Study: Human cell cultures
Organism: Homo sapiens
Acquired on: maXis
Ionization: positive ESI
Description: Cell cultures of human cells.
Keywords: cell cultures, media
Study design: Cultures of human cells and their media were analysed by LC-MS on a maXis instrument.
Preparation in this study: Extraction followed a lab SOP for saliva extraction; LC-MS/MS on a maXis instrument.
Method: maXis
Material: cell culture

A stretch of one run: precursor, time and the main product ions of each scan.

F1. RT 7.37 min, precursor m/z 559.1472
mz;norm. int.
86.1057;177
117.9687;109
149.0459;111
197.0629;157
223.0686;120
237.8773;83
299.0717;83
345.1465;100
362.8530;100
369.7549;102
373.0977;124
374.1026;102
375.1211;96
376.1133;124
376.1978;83
418.7130;90
435.2981;146
449.1091;77
500.8949;142
519.1753;106
539.4344;78
559.1396;999

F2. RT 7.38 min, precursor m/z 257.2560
mz;norm. int.
83.0858;143
179.9729;124
223.1344;272
228.8878;115
233.8983;177
234.8965;208
235.8969;155
257.2521;999

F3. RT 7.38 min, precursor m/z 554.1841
mz;norm. int.
80.9501;428
111.0879;285
173.9905;428
225.0386;410
241.0662;396
250.9627;304
269.9730;249
281.0519;327
283.0003;235
299.0833;244
315.1567;262
349.2076;322
355.0681;378
356.0735;285
371.0996;999
372.1044;539
384.7682;304
484.4879;354
524.8339;428
528.0106;396
541.5121;272
551.4480;239

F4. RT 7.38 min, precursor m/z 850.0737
mz;norm. int.
227.9310;93
256.9694;170
269.9308;112
319.9328;75
338.9397;84
429.8047;80
449.7639;62
453.8522;70
600.6974;84
624.3781;100
654.5137;126
656.9860;74
664.5208;75
675.9866;97
689.0729;141
728.6205;72
807.9937;999
808.2720;81
809.0342;77
810.0032;74
834.4714;72
850.0798;191

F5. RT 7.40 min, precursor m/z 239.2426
mz;norm. int.
81.0725;570
85.1027;999
95.0881;442
97.1073;810
109.1042;446
113.1310;480
123.1206;47
156.9947;815
198.0802;279
214.9846;141

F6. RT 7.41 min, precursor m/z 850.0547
mz;norm. int.
184.9005;126
198.8613;131
222.1460;95
227.9391;116
245.9242;97
276.9880;126
296.9844;110
316.9187;95
327.0892;112
364.9440;128
399.2399;112
447.0439;102
488.3408;157
534.3067;133
552.4517;155
561.0701;95
583.9722;95
636.9553;100
808.0020;999
809.0051;155
809.0450;181
829.2147;98

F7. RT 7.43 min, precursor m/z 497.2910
mz;norm. int.
162.9059;172
181.0811;126
228.9849;131
255.2395;220
276.9416;126
326.0846;33
329.1707;108
330.1715;226
348.8351;39
349.6866;29
355.7491;83
375.8341;110
398.7407;168
410.2007;77
415.0915;48
434.7258;122
441.2306;178
494.5643;160
497.2868;999

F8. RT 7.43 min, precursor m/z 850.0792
mz;norm. int.
170.0471;251
223.0937;166
246.9056;205
357.9429;230
410.3094;208
434.9692;261
463.2964;230
519.2623;173
545.7147;233
583.9692;413
615.7451;198
655.9492;388
676.0112;251
676.9682;191
704.0174;265
766.5245;247
776.9469;339
807.9846;999
809.0566;187
810.0172;180
834.5869;162
850.0764;282

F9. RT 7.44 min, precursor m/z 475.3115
mz;norm. int.
123.0402;62
157.0105;56
233.0495;69
251.0459;728
252.0515;72
253.0414;41
296.9887;48
307.1076;500
308.1130;98
363.1684;661
364.1747;221
365.1672;78
419.2357;999
420.2308;275
460.2513;104

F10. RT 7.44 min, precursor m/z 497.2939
mz;norm. int.
105.1120;658
142.1351;841
150.0335;150
172.0028;458
177.9990;508
259.8537;716
357.3415;600
367.9068;466
376.9187;533
421.2406;441
433.7520;416
441.2155;999
442.2166;450
463.3935;541

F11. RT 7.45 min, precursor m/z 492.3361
mz;norm. int.
225.0924;161
251.0448;476
252.0468;287
293.9180;51
307.1143;79
325.1736;248
335.9431;128
363.1704;999
364.1673;92
384.1710;177
407.7539;141
419.2334;266
420.2592;287
433.4667;72
433.9697;49
442.0798;184
448.7360;190
468.9793;64
475.3081;553
476.3093;656
479.8127;102

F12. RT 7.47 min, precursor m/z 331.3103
mz;norm. int.
75.9108;207
109.0489;838
114.0759;999
127.1516;735
147.0776;987
235.2422;815
253.1853;368
308.8990;827
311.2445;655

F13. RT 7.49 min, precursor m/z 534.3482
mz;norm. int.
101.0741;199
252.0504;170
265.1854;204
307.1082;220
333.1383;111
363.1753;999
364.1805;159
365.1637;199
401.1741;132
419.2279;140
419.2515;159
420.2498;106
432.8454;162
465.0037;217
465.0706;122
475.2991;766
476.2978;334
497.2684;119
531.3889;114

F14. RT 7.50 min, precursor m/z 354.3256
mz;norm. int.
97.1071;131
99.0654;134
109.1053;146
111.1198;103
127.0975;166
128.0996;124
153.0157;89
161.1828;61
172.0684;106
227.1315;101
232.1776;178
259.2162;145
263.9878;155
295.2805;157
304.2748;82
313.2919;108
331.2775;131
331.3102;999
332.3044;143
337.2419;167

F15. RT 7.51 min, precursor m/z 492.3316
mz;norm. int.
169.0988;181
173.9881;181
228.0774;77
251.0475;889
253.0505;96
254.0441;133
263.2242;119
269.7956;137
307.1255;98
339.2174;119
363.1755;641
364.1763;173
366.2375;40
419.2407;283
420.2399;106
435.9043;160
445.7406;69
454.7793;65
475.3003;999
475.9291;42
479.7231;90

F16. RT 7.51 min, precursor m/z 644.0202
mz;norm. int.
168.0483;424
169.1044;952
241.0748;518
254.0469;999
305.9774;584
336.0176;245
384.7374;481
465.7615;594
484.9626;575
587.5904;104
596.8632;302
599.2754;613
642.5045;924

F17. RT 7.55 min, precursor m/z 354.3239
mz;norm. int.
85.1058;115
95.0163;151
97.1091;99
99.0652;122
113.0759;61
139.0916;140
147.0815;122
153.1723;184
156.1420;135
158.9652;114
166.0974;95
175.1478;145
215.1813;125
313.3047;146
314.2807;109
331.3033;538
332.3058;86
336.2276;114
337.2872;48
351.8551;110
354.3191;999

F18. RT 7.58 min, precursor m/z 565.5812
mz;norm. int.
281.3028;45
282.2682;313
283.2767;64
299.3022;214
310.3127;999
311.2614;169
311.2834;107
316.9975;135
360.7631;138
395.2141;100
402.8443;130
424.7271;152
548.5423;69
562.3943;121
563.4168;216

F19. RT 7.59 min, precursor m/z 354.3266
mz;norm. int.
77.0041;109
79.0219;252
99.0532;125
129.0794;152
147.0826;134
179.1819;184
184.0778;182
197.0733;132
211.0464;120
223.0959;384
223.9780;245
261.2212;159
267.0777;111
295.2880;204
313.2882;424
315.9857;173
317.0815;168
331.2992;999
331.8016;182
332.2998;322
332.4089;129
333.8285;141

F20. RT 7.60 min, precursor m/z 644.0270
mz;norm. int.
247.0730;999
284.8225;640
291.9369;659
306.8228;766
315.2243;611
355.9445;553
359.2132;601
376.8862;175
409.9202;378
429.7643;340
466.9733;310
491.1731;766
501.9330;388
598.6600;601
614.7823;543
624.3013;669

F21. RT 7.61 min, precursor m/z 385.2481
mz;norm. int.
102.0606;351
111.1253;391
192.0824;381
216.8997;457
235.8995;85
241.0234;216
338.3494;999
339.3513;331
340.9064;171
354.3241;145
383.2656;231

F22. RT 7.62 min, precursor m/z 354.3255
mz;norm. int.
111.1140;77
117.0724;110
131.0861;148
136.0538;140
139.1481;148
147.0783;140
163.1113;143
168.0382;170
176.1216;98
203.1846;84
211.1613;121
249.1875;209
295.1560;108
295.2829;128
313.2892;318
315.1427;113
331.2612;93
331.3055;999
331.9463;61
332.3056;376
349.3213;236
354.3221;783

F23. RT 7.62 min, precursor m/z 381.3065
mz;norm. int.
94.0333;685
208.8177;999
357.8685;176
364.8663;666
365.0888;646
377.0959;343
379.3497;509

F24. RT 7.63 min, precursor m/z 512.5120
mz;norm. int.
81.0715;287
138.9794;187
204.0754;356
228.2365;387
231.2549;274
238.9387;78
240.0976;135
256.2627;999
257.2615;187
281.1274;291
283.2657;543
283.9575;104
284.2695;265
321.1258;330
365.6506;261
368.0964;321
445.7868;213
476.8214;213
477.1099;347
493.3528;208
496.9178;248
510.3616;395

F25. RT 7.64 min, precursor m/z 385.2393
mz;norm. int.
194.8394;700
197.0800;505
212.2003;185
235.7985;185
338.3450;989
369.2260;999
383.2550;474

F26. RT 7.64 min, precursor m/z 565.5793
mz;norm. int.
140.0782;183
217.0136;185
240.8626;124
281.2914;145
281.3139;172
282.2833;827
283.2838;283
309.3282;176
310.3113;999
311.3073;401
327.3363;172
328.3396;170
334.2046;151
376.8722;141
390.8418;109
398.3976;118
505.4117;197
525.7288;151
529.3652;132
545.3867;134
546.7913;105
563.4110;130

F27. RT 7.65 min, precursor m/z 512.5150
mz;norm. int.
87.9789;193
161.9970;92
199.9957;187
215.9934;157
250.8013;157
256.2647;149
274.2759;155
275.2785;206
283.2560;999
284.0026;46
284.2729;277
295.1919;271
297.8991;252
338.8704;76
468.7050;95
509.3275;247
510.2864;125
512.5093;749

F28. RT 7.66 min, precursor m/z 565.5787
mz;norm. int.
263.2082;329
276.9364;128
281.2839;144
282.1163;188
282.2762;999
283.2740;248
299.3009;142
300.3088;444
309.3265;305
310.3066;771
311.3107;493
312.2783;73
327.3347;188
328.3484;144
347.8516;207
427.9975;150
475.9340;71
502.0810;196
504.3887;131
522.1298;128
532.6898;190
550.4072;147

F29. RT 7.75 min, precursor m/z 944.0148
mz;norm. int.
273.0512;240
276.0695;809
293.1009;898
346.7713;973
385.0284;784
515.0570;834
525.8095;999
564.9074;556
587.5452;784
796.4637;670
835.6996;468
857.7422;493

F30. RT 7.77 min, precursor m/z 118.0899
mz;norm. int.
117.0667;164
118.0894;999
118.1229;136

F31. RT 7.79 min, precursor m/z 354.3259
mz;norm. int.
77.0107;158
114.9995;186
115.9673;129
117.0701;167
121.0688;143
125.1364;138
151.0143;109
183.1010;94
216.0003;126
221.0029;109
236.1420;111
250.0940;100
252.8988;104
267.1271;135
296.2942;102
313.3088;209
314.3058;90
331.3039;999
332.3043;400
333.2984;121
335.7987;83
349.2497;83

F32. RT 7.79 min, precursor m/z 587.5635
mz;norm. int.
137.0618;134
237.1096;198
242.1067;218
286.1369;109
299.1388;999
300.1312;125
302.7883;118
320.9071;107
341.7249;127
367.7437;96
441.2891;125
443.6555;87
586.0506;116

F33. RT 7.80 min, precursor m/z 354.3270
mz;norm. int.
75.0299;80
97.1060;56
99.0592;59
101.0408;72
111.1185;75
115.0591;58
131.0830;110
147.0897;60
163.1170;92
168.0294;56
231.0187;57
249.9669;84
251.2714;108
273.1922;69
313.2886;109
314.2992;69
315.8051;70
320.7153;144
330.0176;82
331.3020;999
332.3167;190
354.3270;484

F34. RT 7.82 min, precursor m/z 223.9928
mz;norm. int.
105.0719;278
105.1358;50
137.9577;301
142.9693;305
155.9751;488
156.9753;381
182.9654;328
200.9700;999

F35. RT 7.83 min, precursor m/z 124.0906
mz;norm. int.
93.9536;101
124.0880;999

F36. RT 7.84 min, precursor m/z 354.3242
mz;norm. int.
79.0234;278
98.0492;336
131.0869;336
141.1167;307
206.0814;243
271.1017;102
311.2657;154
313.2926;880
331.2495;234
331.3097;999
332.3106;186
349.2943;192

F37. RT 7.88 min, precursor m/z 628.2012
mz;norm. int.
207.0333;150
223.0600;465
225.0474;157
281.0541;146
286.0067;150
297.0839;204
298.0787;119
299.0548;199
299.0812;155
301.0464;137
355.0683;480
356.0737;172
371.1054;999
372.1074;383
373.1072;221
374.1132;152
390.1326;127
445.1267;246
446.1146;118
447.1549;107
578.1136;120
591.7336;117

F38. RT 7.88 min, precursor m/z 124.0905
mz;norm. int.
106.0662;143
124.0885;999

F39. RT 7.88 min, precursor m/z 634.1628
mz;norm. int.
249.1159;495
323.2893;999
325.1271;990
359.0771;801
371.1097;657
447.1265;540
447.3631;324
491.9637;432
589.9847;495
600.5075;423
626.3457;432
627.3517;360

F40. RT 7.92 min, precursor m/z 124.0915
mz;norm. int.
75.9469;42
124.0879;999

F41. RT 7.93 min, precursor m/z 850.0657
mz;norm. int.
80.9504;116
204.0885;173
232.0654;116
238.9509;81
256.9649;260
415.3034;114
427.1982;87
432.9608;124
501.9534;162
507.8107;173
540.7188;79
548.6431;177
583.9869;156
585.9677;79
627.9902;91
635.1257;77
675.9963;280
693.9716;164
718.9872;79
807.9963;999
809.0063;396
809.7601;85

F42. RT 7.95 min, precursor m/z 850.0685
mz;norm. int.
228.8978;118
325.1601;114
332.9773;133
339.9427;123
342.7799;125
356.0838;88
375.1812;79
423.3062;142
451.9440;182
489.9359;153
588.5408;92
636.9865;92
661.6013;70
678.9761;168
710.1601;122
731.0761;70
807.5131;138
807.9995;999
808.4775;164
808.9995;229
846.7573;74
850.0574;297

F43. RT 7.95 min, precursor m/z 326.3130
mz;norm. int.
89.0842;94
103.0756;42
111.1204;72
127.1131;88
138.1396;74
171.1744;50
179.1711;58
183.1012;59
198.0931;74
231.8809;48
243.9039;83
245.8842;50
261.8933;71
267.2694;314
268.2750;45
268.2842;63
269.2772;77
285.2803;999
286.2759;294
303.2824;126
304.2827;88
308.2567;84

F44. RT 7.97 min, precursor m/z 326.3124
mz;norm. int.
99.1144;170
103.0755;151
174.0734;128
233.8973;66
249.2582;153
261.8963;134
265.1517;166
267.1512;123
267.2580;155
268.2648;145
279.9041;164
281.9117;111
285.2785;999
324.2014;79

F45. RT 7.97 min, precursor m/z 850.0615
mz;norm. int.
190.9006;86
227.9325;126
261.1130;103
277.1145;183
312.7634;118
316.9869;103
379.0249;170
409.1266;145
454.9438;122
472.9446;139
529.3565;180
587.5621;88
588.5682;86
608.9843;164
633.0439;139
636.9672;160
675.9581;155
734.1449;103
768.1295;122
807.9902;999
808.9866;164
809.0386;130

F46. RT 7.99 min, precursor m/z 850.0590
mz;norm. int.
183.9587;118
227.9187;72
230.9231;79
371.1105;90
389.2295;93
410.4890;67
416.6721;94
451.9565;78
541.9695;112
543.6659;78
583.9743;63
587.5500;139
588.5422;52
693.9757;78
695.9815;78
696.0197;63
808.0016;999
809.0247;152
838.8575;52

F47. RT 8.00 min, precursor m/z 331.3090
mz;norm. int.
85.1007;610
99.0606;478
100.9041;132
125.0383;999
129.0774;463
135.0795;610
249.9563;257
272.0396;507
285.8086;580
291.2328;529
293.2669;543
295.9402;411
311.2824;830
313.2916;786
329.1924;639

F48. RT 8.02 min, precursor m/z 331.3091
mz;norm. int.
113.0799;999
149.1004;417
159.0917;474
215.9995;412
251.2749;371
279.1533;361
293.0775;500
295.2807;350
303.0471;288
312.9468;190
313.2531;412
314.2946;448
315.2895;232
329.1889;247
329.2819;242

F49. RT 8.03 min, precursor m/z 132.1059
mz;norm. int.
86.0984;999
111.0206;104
114.9610;110
126.9625;117

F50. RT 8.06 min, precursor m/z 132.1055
mz;norm. int.
86.0975;725
109.5174;222
132.1030;999

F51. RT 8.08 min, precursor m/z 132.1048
mz;norm. int.
86.0967;232
86.1075;215
99.5140;164
100.5089;150
109.5189;194
132.1055;999

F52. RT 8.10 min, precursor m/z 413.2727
mz;norm. int.
169.0820;296
173.9917;801
215.9976;604
267.1252;527
267.1606;944
273.0798;527
284.8141;999
310.3154;593
349.3631;692
371.2006;955
390.9713;604
411.1709;527

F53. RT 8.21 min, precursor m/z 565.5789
mz;norm. int.
123.0770;289
153.0527;291
184.8917;151
212.8356;42
278.8253;151
280.3314;77
281.0177;163
282.2859;999
284.2883;126
309.3236;156
310.3155;682
311.3036;128
315.9428;42
316.0603;154
327.3339;212
344.9918;163
418.1521;112
506.2488;79
537.5897;42
543.1663;128
562.3441;95
563.3917;165

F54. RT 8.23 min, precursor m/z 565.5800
mz;norm. int.
251.9606;144
253.9349;234
255.1167;165
281.2981;205
282.2811;751
282.3080;234
283.2849;234
284.2934;193
299.3060;335
303.1934;219
309.3293;127
310.3084;999
311.3009;156
341.1614;202
394.3108;159
399.2557;156
401.2992;127
479.2638;144
504.9202;159
513.4440;153
527.0063;162
535.3179;101

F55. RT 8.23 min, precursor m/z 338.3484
mz;norm. int.
149.1299;666
163.1469;397
197.8697;204
222.8787;763
321.3108;999

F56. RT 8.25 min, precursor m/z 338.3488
mz;norm. int.
83.0818;19
97.1044;35
109.1004;20
111.1225;50
123.1161;21
135.1195;72
149.1381;21
163.1473;52
167.1405;23
177.1691;24
179.1823;19
181.1538;21
183.0993;22
226.2202;33
247.2352;22
254.2429;31
279.3145;19
296.3302;29
303.3071;40
321.3180;122
322.3232;37
338.3445;999

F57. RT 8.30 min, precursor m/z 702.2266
mz;norm. int.
207.0359;162
223.0690;289
225.0562;150
281.0499;304
283.0588;172
285.0172;191
297.0894;218
299.0679;484
300.0675;154
324.9801;137
342.0146;239
355.0723;385
356.0735;416
357.0654;194
359.0314;333
371.1003;999
372.1057;226
373.1022;185
429.0872;351
430.1021;216
445.1215;672
446.1153;318

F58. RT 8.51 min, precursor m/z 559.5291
mz;norm. int.
154.0261;492
178.0644;731
210.9216;679
223.1028;611
258.7651;999
267.1259;574
276.0009;492
301.1782;529
303.1204;462
339.1373;529
339.2339;477
344.7871;611
352.8095;432
389.0895;500
414.3543;351
476.0909;351
498.1999;627
499.2865;492
515.3219;440
545.2338;395
557.4573;619
557.8174;455

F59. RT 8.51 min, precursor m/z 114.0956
mz;norm. int.
114.0665;218
114.0932;999

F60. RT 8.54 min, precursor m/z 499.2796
mz;norm. int.
121.0141;172
183.0564;229
190.0187;183
211.1611;153
255.1185;124
261.1043;130
281.0991;153
285.2548;112
289.9467;130
315.1687;133
352.3598;88
369.8055;156
434.7386;92
456.2747;71
479.3959;112
483.4355;38
497.3823;93
499.2828;999

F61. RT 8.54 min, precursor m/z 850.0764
mz;norm. int.
148.9058;345
155.0024;267
168.0377;415
175.1345;218
237.0213;456
252.1587;263
284.8081;399
305.9314;329
310.2995;210
355.0729;234
412.9306;218
413.1474;255
437.8494;238
452.7108;259
543.9791;263
552.0305;296
559.4952;444
559.5298;329
635.9577;444
807.9828;999
809.0208;399
815.1967;222

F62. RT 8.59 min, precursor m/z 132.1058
mz;norm. int.
86.1000;427
86.4350;17
132.1036;999

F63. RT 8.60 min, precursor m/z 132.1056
mz;norm. int.
86.0983;343
132.1036;999
